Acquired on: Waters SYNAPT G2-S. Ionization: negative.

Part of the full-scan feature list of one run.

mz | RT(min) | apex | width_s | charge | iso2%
498.196 | 6.49 | 5.3e2 | 33 | - | -
327.213 | 6.55 | 7.9e2 | 17 | - | -
279.120 | 6.55 | 6.0e2 | 40 | - | -
325.161 | 6.55 | 5.4e2 | 24 | - | -
317.156 | 6.55 | 4.5e2 | 24 | - | -
181.122 | 6.63 | 8.3e2 | 15 | - | -
387.232 | 6.63 | 7.9e2 | 36 | - | -
499.246 | 6.63 | 5.3e2 | 64 | - | -
555.269 | 6.63 | 4.6e2 | 20 | - | -
315.177 | 6.69 | 7.8e2 | 32 | - | -
488.183 | 6.69 | 5.4e2 | 32 | - | -
353.191 | 6.69 | 5.1e2 | 29 | - | -
403.227 | 6.69 | 3.7e2 | 52 | - | -
313.198 | 6.75 | 7.6e2 | 20 | - | -
453.242 | 6.75 | 6.5e2 | 45 | - | -
311.182 | 6.75 | 5.0e2 | 45 | - | -
503.274 | 6.75 | 3.9e2 | 45 | - | -
252.570 | 6.83 | 6.8e2 | 20 | - | -
519.306 | 6.83 | 5.8e2 | 36 | - | -
475.245 | 6.83 | 5.4e2 | 29 | - | -
584.222 | 6.83 | 4.4e2 | 32 | - | -
669.370 | 6.83 | 4.3e2 | 28 | - | -
487.283 | 6.83 | 4.2e2 | 25 | - | -
451.226 | 6.83 | 3.0e2 | 44 | - | -
309.167 | 6.89 | 7.9e2 | 29 | - | -
281.618 | 6.89 | 7.6e2 | 49 | - | -
213.148 | 6.89 | 7.4e2 | 25 | - | -
417.241 | 6.89 | 5.5e2 | 32 | - | -
401.212 | 6.89 | 4.6e2 | 85 | - | -
493.234 | 6.97 | 7.8e2 | 24 | - | -
413.136 | 6.97 | 6.8e2 | 17 | - | -
162.022 | 6.97 | 5.7e2 | 62 | - | -
446.240 | 6.97 | 3.7e2 | 53 | - | -
353.196 | 7.02 | 6.2e2 | 24 | - | -
427.226 | 7.02 | 6.0e2 | 37 | - | -
561.257 | 7.10 | 5.9e2 | 57 | - | -
225.058 | 7.16 | 6.9e2 | 20 | - | -
455.257 | 7.16 | 5.2e2 | 42 | - | -
503.313 | 7.16 | 5.2e2 | 45 | - | -
345.187 | 7.16 | 4.7e2 | 25 | - | -
479.256 | 7.16 | 4.4e2 | 37 | - | -
341.193 | 7.16 | 3.8e2 | 20 | - | -
501.261 | 7.16 | 3.8e2 | 57 | - | -
501.296 | 7.16 | 3.7e2 | 48 | - | -
265.142 | 7.22 | 7.9e2 | 23 | - | -
433.238 | 7.22 | 7.4e2 | 20 | - | -
431.261 | 7.22 | 4.9e2 | 20 | - | -
246.074 | 7.22 | 4.2e2 | 48 | - | -
289.881 | 7.22 | 3.0e2 | 45 | - | -
447.254 | 7.30 | 8.3e2 | 25 | - | -
457.236 | 7.30 | 7.6e2 | 53 | - | -
253.142 | 7.30 | 7.6e2 | 32 | - | -
609.353 | 7.30 | 5.0e2 | 37 | - | -
279.159 | 7.30 | 5.0e2 | 25 | - | -
351.159 | 7.30 | 4.8e2 | 20 | - | -
357.188 | 7.30 | 3.7e2 | 20 | - | -
243.878 | 7.30 | 2.9e2 | 25 | - | -
327.216 | 7.30 | 2.7e2 | 43 | - | -
513.298 | 7.30 | 1.9e2 | 25 | - | -
445.273 | 7.36 | 6.4e2 | 23 | - | -
457.275 | 7.36 | 4.4e2 | 32 | - | -
321.164 | 7.36 | 1.7e2 | 20 | - | -
359.166 | 7.44 | 6.8e2 | 23 | - | -
489.205 | 7.44 | 6.1e2 | 52 | - | -
310.928 | 7.44 | 3.0e2 | 48 | - | -
483.287 | 7.44 | 2.6e2 | 32 | - | -
100.925 | 7.44 | 2.2e2 | 56 | - | -
341.230 | 7.44 | 1.7e2 | 28 | - | -
269.173 | 7.50 | 6.7e2 | 23 | - | -
257.174 | 7.50 | 5.9e2 | 28 | - | -
459.255 | 7.50 | 5.3e2 | 36 | - | -
179.055 | 7.50 | 3.1e2 | 33 | - | -
251.129 | 7.50 | 2.7e2 | 28 | - | -
395.164 | 7.50 | 2.4e2 | 36 | - | -
187.097 | 7.50 | 2.3e2 | 64 | - | -
359.203 | 7.58 | 3.5e2 | 32 | - | -
268.865 | 7.58 | 3.4e2 | 36 | - | -
181.993 | 7.58 | 2.5e2 | 40 | - | -
381.225 | 7.63 | 4.7e2 | 51 | - | -
469.272 | 7.63 | 3.9e2 | 53 | - | -
211.999 | 7.63 | 2.7e2 | 43 | - | -
137.024 | 7.63 | 2.4e2 | 41 | - | -
201.149 | 7.63 | 1.8e2 | 25 | - | -
265.826 | 7.63 | 1.2e2 | 28 | - | -
283.188 | 7.69 | 2.7e2 | 44 | - | -
425.249 | 7.69 | 2.5e2 | 20 | - | -
361.161 | 7.77 | 5.2e2 | 20 | - | -
102.949 | 7.77 | 4.7e2 | 51 | - | -
192.928 | 7.77 | 4.2e2 | 104 | - | -
379.209 | 7.77 | 3.3e2 | 28 | - | -
295.189 | 7.77 | 2.8e2 | 68 | - | -
487.287 | 7.77 | 1.9e2 | 23 | - | -
121.029 | 7.77 | 1.7e2 | 76 | - | -
361.220 | 7.83 | 6.9e2 | 16 | - | -
600.218 | 7.83 | 4.0e2 | 40 | - | -
326.897 | 7.83 | 3.2e2 | 28 | - | -
104.954 | 7.83 | 1.6e2 | 16 | - | -
441.246 | 7.91 | 8.1e2 | 21 | - | -
465.203 | 7.91 | 7.9e2 | 20 | - | -
146.923 | 7.91 | 3.5e2 | 146 | - | -
191.019 | 7.91 | 3.2e2 | 25 | - | -
385.218 | 7.91 | 3.0e2 | 23 | - | -
227.164 | 7.91 | 3.0e2 | 28 | - | -
240.909 | 7.96 | 3.6e2 | 117 | - | -
183.010 | 7.96 | 2.3e2 | 25 | - | -
250.838 | 7.96 | 2.0e2 | 33 | - | -
375.234 | 8.04 | 5.9e2 | 15 | - | -
174.862 | 8.04 | 4.0e2 | 51 | - | -
311.221 | 8.04 | 2.9e2 | 64 | - | -
101.934 | 8.04 | 1.4e2 | 28 | - | -
271.061 | 8.10 | 4.5e2 | 31 | - | -
187.941 | 8.10 | 3.2e2 | 60 | - | -
174.865 | 8.10 | 2.6e2 | 56 | - | -
330.895 | 8.10 | 2.3e2 | 40 | - | -
395.241 | 8.16 | 3.5e2 | 28 | - | -
157.930 | 8.16 | 2.1e2 | 53 | - | -
150.915 | 8.24 | 5.5e2 | 119 | - | -
266.147 | 8.24 | 4.4e2 | 44 | - | -
489.270 | 8.24 | 4.0e2 | 41 | - | -
172.958 | 8.24 | 2.3e2 | 36 | - | -
267.142 | 8.29 | 3.5e2 | 25 | - | -
256.844 | 8.29 | 2.9e2 | 69 | - | -
229.179 | 8.29 | 2.8e2 | 44 | - | -
295.133 | 8.29 | 2.2e2 | 16 | - | -
179.051 | 8.29 | 1.7e2 | 36 | - | -
327.175 | 8.37 | 5.1e2 | 36 | - | -
354.824 | 8.37 | 2.6e2 | 28 | - | -
184.915 | 8.37 | 1.6e2 | 16 | - | -
258.914 | 8.43 | 3.1e2 | 40 | - | -
148.917 | 8.43 | 1.5e2 | 40 | - | -
473.276 | 8.51 | 6.8e2 | 48 | - | -
494.812 | 8.51 | 1.6e2 | 40 | - | -
149.995 | 8.51 | 1.5e2 | 35 | - | -
295.224 | 8.57 | 6.9e2 | 12 | - | -
367.210 | 8.57 | 3.4e2 | 23 | - | -
349.199 | 8.57 | 2.9e2 | 25 | - | -
243.194 | 8.57 | 2.8e2 | 44 | - | -
285.078 | 8.57 | 2.1e2 | 23 | - | -
473.273 | 8.62 | 8.1e2 | 48 | 1 | -
321.207 | 8.62 | 3.7e2 | 124 | - | -
353.195 | 8.62 | 2.3e2 | 44 | - | -
333.132 | 8.62 | 2.2e2 | 68 | - | -
191.918 | 8.62 | 1.7e2 | 36 | - | -
187.096 | 8.70 | 2.7e2 | 36 | - | -
309.170 | 8.76 | 8.2e2 | 23 | - | -
313.235 | 8.76 | 4.4e2 | 76 | - | -
241.178 | 8.76 | 3.9e2 | 36 | - | -
779.722 | 8.76 | 1.7e2 | 32 | - | -
168.989 | 8.76 | 1.5e2 | 36 | - | -
396.885 | 8.84 | 7.4e2 | 28 | - | -
257.209 | 8.84 | 4.3e2 | 28 | - | -
312.170 | 8.84 | 2.2e2 | 71 | - | -
176.857 | 8.90 | 1.2e2 | 32 | - | -
283.225 | 8.98 | 5.5e2 | 15 | - | -
367.241 | 9.03 | 7.4e2 | 20 | - | -
550.805 | 9.03 | 1.9e2 | 23 | - | -
264.158 | 9.09 | 7.8e2 | 15 | - | -
255.194 | 9.09 | 6.5e2 | 20 | - | -
407.181 | 9.17 | 6.2e2 | 44 | - | -
266.150 | 9.17 | 5.0e2 | 56 | - | -
171.946 | 9.17 | 2.6e2 | 57 | - | -
398.880 | 9.17 | 2.4e2 | 45 | - | -
784.724 | 9.23 | 2.3e2 | 28 | - | -
179.054 | 9.23 | 1.9e2 | 25 | - | -
766.749 | 9.31 | 4.9e2 | 90 | - | -
308.194 | 9.31 | 4.3e2 | 25 | - | -
260.915 | 9.31 | 3.8e2 | 45 | - | -
353.196 | 9.31 | 3.5e2 | 72 | - | -
365.228 | 9.31 | 2.9e2 | 45 | - | -
379.265 | 9.31 | 2.7e2 | 77 | - | -
146.938 | 9.37 | 7.1e2 | 113 | - | -
328.900 | 9.37 | 6.8e2 | 81 | - | -
256.844 | 9.45 | 8.0e2 | 40 | - | -
176.895 | 9.45 | 4.9e2 | 25 | - | -
462.871 | 9.45 | 4.6e2 | 32 | - | -
177.902 | 9.45 | 4.6e2 | 61 | - | -
750.780 | 9.45 | 4.4e2 | 48 | - | -
682.799 | 9.45 | 3.9e2 | 85 | - | -
421.221 | 9.45 | 2.5e2 | 48 | - | -
213.037 | 9.45 | 2.3e2 | 45 | - | -
818.765 | 9.45 | 2.1e2 | 53 | - | -
822.764 | 9.45 | 2.1e2 | 28 | - | -
216.853 | 9.51 | 8.3e2 | 37 | - | -
478.841 | 9.51 | 7.4e2 | 52 | - | -
294.827 | 9.51 | 6.4e2 | 28 | - | -
118.933 | 9.51 | 4.7e2 | 28 | - | -
195.905 | 9.51 | 3.6e2 | 73 | - | -
180.899 | 9.51 | 3.2e2 | 72 | - | -
688.737 | 9.51 | 3.1e2 | 52 | - | -
716.737 | 9.51 | 2.7e2 | 37 | - | -
330.896 | 9.51 | 2.5e2 | 76 | - | -
250.838 | 9.51 | 2.4e2 | 24 | - | -
512.871 | 9.51 | 2.2e2 | 37 | - | -
384.856 | 9.51 | 2.0e2 | 45 | - | -
258.914 | 9.56 | 7.1e2 | 48 | - | -
714.744 | 9.56 | 5.0e2 | 48 | - | -
662.816 | 9.56 | 5.0e2 | 48 | - | -
546.826 | 9.56 | 4.7e2 | 68 | - | -
332.840 | 9.56 | 4.5e2 | 68 | - | -
614.806 | 9.56 | 4.0e2 | 45 | - | -
824.710 | 9.56 | 3.7e2 | 33 | - | -
840.690 | 9.56 | 3.5e2 | 35 | - | -
464.871 | 9.56 | 3.4e2 | 73 | - | -
530.856 | 9.56 | 2.4e2 | 52 | - | -
368.793 | 9.56 | 2.3e2 | 37 | - | -
782.727 | 9.64 | 7.3e2 | 45 | - | -
630.785 | 9.64 | 5.9e2 | 65 | - | -
562.798 | 9.64 | 5.8e2 | 48 | - | -
766.760 | 9.64 | 5.0e2 | 45 | - | -
578.857 | 9.64 | 4.7e2 | 28 | - | -
239.834 | 9.64 | 4.2e2 | 41 | - | -
376.899 | 9.64 | 3.9e2 | 96 | - | -
138.910 | 9.64 | 3.8e2 | 28 | - | -
826.720 | 9.64 | 3.3e2 | 28 | - | -
385.932 | 9.64 | 3.0e2 | 40 | - | -
400.828 | 9.64 | 2.9e2 | 45 | - | -
165.041 | 9.64 | 2.5e2 | 60 | - | -
706.707 | 9.64 | 2.1e2 | 40 | - | -
232.922 | 9.64 | 2.0e2 | 32 | - | -
442.887 | 9.70 | 6.9e2 | 57 | - | -
510.873 | 9.70 | 6.3e2 | 65 | - | -
199.850 | 9.70 | 5.7e2 | 57 | - | -
614.815 | 9.70 | 3.9e2 | 77 | - | -
848.700 | 9.70 | 2.9e2 | 44 | - | -
526.756 | 9.70 | 2.8e2 | 61 | - | -
664.813 | 9.70 | 2.8e2 | 116 | - | -
118.927 | 9.78 | 8.1e2 | 68 | - | -
494.812 | 9.78 | 7.4e2 | 48 | - | -
656.872 | 9.78 | 5.9e2 | 45 | - | -
374.808 | 9.78 | 5.7e2 | 40 | - | -
756.725 | 9.78 | 5.1e2 | 65 | - | -
834.740 | 9.78 | 4.6e2 | 57 | - | -
264.854 | 9.78 | 3.9e2 | 48 | - | -
605.864 | 9.78 | 3.5e2 | 41 | - | -
187.097 | 9.78 | 3.2e2 | 85 | - | -
764.748 | 9.78 | 2.7e2 | 50 | - | -
802.713 | 9.78 | 2.6e2 | 41 | - | -
620.754 | 9.78 | 2.3e2 | 28 | - | -
228.901 | 9.78 | 2.2e2 | 53 | - | -
792.845 | 9.78 | 2.1e2 | 40 | - | -
172.990 | 9.78 | 2.1e2 | 32 | - | -
500.836 | 9.84 | 7.7e2 | 45 | - | -
442.800 | 9.84 | 5.7e2 | 57 | - | -
578.773 | 9.84 | 5.6e2 | 52 | - | -
698.769 | 9.84 | 5.5e2 | 40 | - | -
798.705 | 9.84 | 5.1e2 | 40 | 1 | -
102.932 | 9.84 | 4.4e2 | 81 | - | -
748.774 | 9.84 | 4.1e2 | 44 | - | -
596.829 | 9.84 | 3.9e2 | 100 | - | -
662.723 | 9.84 | 3.9e2 | 57 | - | -
279.160 | 9.84 | 3.6e2 | 100 | - | -
343.868 | 9.84 | 3.6e2 | 63 | - | -
724.856 | 9.84 | 3.5e2 | 93 | - | -
184.915 | 9.84 | 3.4e2 | 72 | - | -
402.907 | 9.84 | 3.2e2 | 45 | - | -
668.760 | 9.84 | 3.0e2 | 32 | - | -
196.903 | 9.84 | 2.8e2 | 85 | - | -
125.929 | 9.84 | 2.5e2 | 116 | - | -
814.678 | 9.92 | 6.8e2 | 44 | - | -
290.856 | 9.92 | 6.5e2 | 45 | - | -
646.757 | 9.92 | 5.7e2 | 52 | - | -
280.896 | 9.92 | 5.4e2 | 98 | - | -
275.882 | 9.92 | 4.5e2 | 48 | - | -
236.960 | 9.92 | 4.4e2 | 37 | - | -
154.947 | 9.92 | 4.3e2 | 149 | - | -
730.806 | 9.92 | 3.8e2 | 48 | - | -
662.731 | 9.92 | 3.6e2 | 60 | - | -
836.749 | 9.92 | 3.4e2 | 15 | - | -
772.703 | 9.92 | 3.0e2 | 28 | - | -
416.799 | 9.92 | 2.8e2 | 48 | - | -
704.713 | 9.92 | 2.7e2 | 60 | - | -
458.774 | 9.92 | 2.4e2 | 33 | - | -
812.678 | 9.92 | 1.9e2 | 36 | - | -
426.827 | 9.98 | 7.3e2 | 85 | - | -
510.785 | 9.98 | 7.3e2 | 65 | - | -
730.717 | 9.98 | 6.6e2 | 40 | - | -
798.697 | 9.98 | 5.7e2 | 88 | - | -
433.184 | 9.98 | 5.1e2 | 60 | - | -
201.858 | 9.98 | 4.7e2 | 73 | - | -
846.698 | 9.98 | 4.1e2 | 57 | - | -
628.779 | 9.98 | 3.9e2 | 41 | - | -
594.741 | 9.98 | 3.6e2 | 60 | - | -
752.711 | 9.98 | 3.0e2 | 57 | - | -
198.864 | 9.98 | 2.7e2 | 96 | - | -
254.808 | 9.98 | 2.6e2 | 32 | - | -
720.751 | 9.98 | 2.6e2 | 37 | - | -
322.794 | 9.98 | 2.4e2 | 73 | - | -
560.789 | 9.98 | 1.9e2 | 52 | - | -
312.833 | 10.04 | 5.6e2 | 88 | - | -
826.782 | 10.04 | 4.0e2 | 28 | - | -
100.925 | 10.04 | 3.8e2 | 65 | - | -
736.729 | 10.04 | 3.2e2 | 53 | - | -
303.197 | 10.04 | 3.1e2 | 23 | - | -
444.885 | 10.04 | 2.2e2 | 76 | - | -
553.856 | 10.04 | 1.6e2 | 61 | - | -
244.974 | 10.12 | 4.9e2 | 16 | - | -
670.758 | 10.17 | 3.2e2 | 56 | - | -
772.783 | 10.25 | 6.5e2 | 56 | - | -
365.136 | 10.25 | 5.0e2 | 36 | - | -
782.734 | 10.25 | 3.7e2 | 21 | - | -
814.671 | 10.25 | 3.1e2 | 96 | - | -
433.055 | 10.25 | 2.6e2 | 21 | - | -
746.692 | 10.25 | 2.3e2 | 68 | - | -
202.855 | 10.25 | 2.2e2 | 32 | - | -
142.928 | 10.31 | 4.0e2 | 63 | - | -
179.054 | 10.31 | 2.8e2 | 28 | - | -
380.819 | 10.31 | 1.8e2 | 36 | - | -
762.659 | 10.31 | 1.7e2 | 28 | - | -
652.782 | 10.39 | 7.2e2 | 23 | - | -
788.759 | 10.39 | 6.6e2 | 32 | - | -
584.785 | 10.39 | 6.4e2 | 48 | - | -
265.902 | 10.39 | 5.0e2 | 129 | - | -
562.800 | 10.39 | 4.4e2 | 40 | - | -
238.813 | 10.39 | 2.8e2 | 76 | - | -
328.806 | 10.39 | 2.7e2 | 53 | - | -
185.006 | 10.39 | 2.1e2 | 32 | - | -
800.708 | 10.39 | 1.9e2 | 33 | - | -
652.759 | 10.39 | 1.8e2 | 32 | - | -
673.844 | 10.39 | 1.6e2 | 48 | - | -
840.703 | 10.39 | 1.6e2 | 40 | - | -
299.144 | 10.45 | 3.2e2 | 25 | - | -
374.816 | 10.45 | 2.3e2 | 113 | - | -
780.720 | 10.51 | 4.8e2 | 109 | - | -
732.799 | 10.51 | 3.2e2 | 20 | - | -
516.817 | 10.51 | 3.1e2 | 43 | - | -
408.846 | 10.51 | 2.4e2 | 40 | - | -
606.864 | 10.51 | 1.9e2 | 32 | - | -
789.744 | 10.51 | 1.9e2 | 32 | - | -
808.725 | 10.51 | 1.9e2 | 28 | - | -
298.153 | 10.58 | 8.2e2 | 56 | - | -
764.756 | 10.58 | 3.8e2 | 64 | - | -
730.720 | 10.58 | 2.8e2 | 36 | - | -
722.753 | 10.58 | 2.7e2 | 28 | - | -
277.065 | 10.58 | 2.6e2 | 53 | - | -
834.752 | 10.58 | 1.9e2 | 33 | - | -
212.910 | 10.64 | 7.6e2 | 97 | - | -
432.841 | 10.64 | 5.6e2 | 48 | - | -
364.857 | 10.64 | 3.2e2 | 80 | - | -
730.800 | 10.64 | 3.1e2 | 104 | - | -
738.746 | 10.64 | 1.9e2 | 23 | - | -
842.759 | 10.72 | 3.1e2 | 68 | - | -
600.769 | 10.72 | 2.8e2 | 52 | - | -
602.765 | 10.78 | 1.5e2 | 28 | - | -
410.857 | 10.86 | 4.6e2 | 23 | - | -
516.804 | 10.86 | 4.3e2 | 64 | - | -
773.776 | 10.86 | 3.0e2 | 84 | - | -
805.723 | 10.86 | 2.4e2 | 137 | - | -
832.778 | 10.86 | 2.1e2 | 81 | - | -
454.919 | 10.86 | 1.7e2 | 28 | - | -
606.858 | 10.92 | 2.6e2 | 121 | - | -
754.763 | 10.92 | 2.6e2 | 32 | - | -
600.778 | 10.92 | 2.1e2 | 28 | - | -
770.734 | 10.92 | 1.4e2 | 36 | - | -
694.761 | 10.97 | 6.6e2 | 76 | - | -
432.852 | 10.97 | 6.1e2 | 76 | - | -
746.778 | 10.97 | 4.5e2 | 43 | - | -
814.760 | 10.97 | 4.4e2 | 189 | - | -
816.757 | 10.97 | 4.0e2 | 71 | - | -
538.874 | 10.97 | 3.4e2 | 152 | - | -
742.826 | 10.97 | 1.6e2 | 36 | - | -
141.924 | 11.05 | 4.0e2 | 185 | - | -
789.756 | 11.05 | 2.9e2 | 32 | - | -
798.710 | 11.05 | 2.5e2 | 44 | - | -
684.729 | 11.05 | 2.2e2 | 89 | - | -
764.745 | 11.11 | 4.1e2 | 48 | - | -
822.698 | 11.11 | 3.9e2 | 48 | - | -
220.953 | 11.11 | 3.6e2 | 165 | - | -
333.930 | 11.11 | 3.0e2 | 33 | - | -
349.008 | 11.11 | 2.5e2 | 84 | - | -
385.933 | 11.19 | 4.0e2 | 113 | - | -
265.935 | 11.19 | 2.6e2 | 48 | - | -
233.970 | 11.19 | 2.3e2 | 141 | - | -
736.748 | 11.19 | 2.2e2 | 25 | - | -
637.805 | 11.19 | 1.8e2 | 32 | - | -
646.836 | 11.19 | 1.2e2 | 36 | - | -
722.761 | 11.25 | 6.7e2 | 16 | - | -
128.035 | 11.25 | 3.4e2 | 232 | - | -
600.758 | 11.25 | 3.2e2 | 60 | - | -
224.998 | 11.25 | 3.2e2 | 25 | - | -
296.869 | 11.25 | 3.1e2 | 69 | - | -
778.729 | 11.25 | 2.8e2 | 33 | - | -
489.270 | 11.25 | 2.6e2 | 32 | - | -
417.880 | 11.25 | 2.5e2 | 40 | - | -
825.791 | 11.25 | 2.0e2 | 81 | - | -
185.007 | 11.25 | 1.8e2 | 36 | - | -
670.758 | 11.25 | 1.7e2 | 20 | - | -
542.819 | 11.33 | 6.8e2 | 92 | - | -
246.036 | 11.33 | 4.3e2 | 177 | - | -
798.787 | 11.33 | 4.2e2 | 40 | - | -
237.943 | 11.33 | 3.8e2 | 109 | - | -
353.194 | 11.33 | 2.4e2 | 51 | - | -
806.723 | 11.38 | 5.5e2 | 33 | - | -
830.735 | 11.38 | 4.8e2 | 84 | - | -
516.811 | 11.38 | 4.8e2 | 60 | - | -
728.707 | 11.38 | 3.3e2 | 40 | - | -
796.688 | 11.38 | 2.4e2 | 43 | - | -
538.866 | 11.38 | 2.1e2 | 36 | - | -
724.858 | 11.38 | 2.0e2 | 32 | - | -
183.010 | 11.38 | 1.8e2 | 41 | - | -
195.064 | 11.38 | 1.5e2 | 32 | - | -
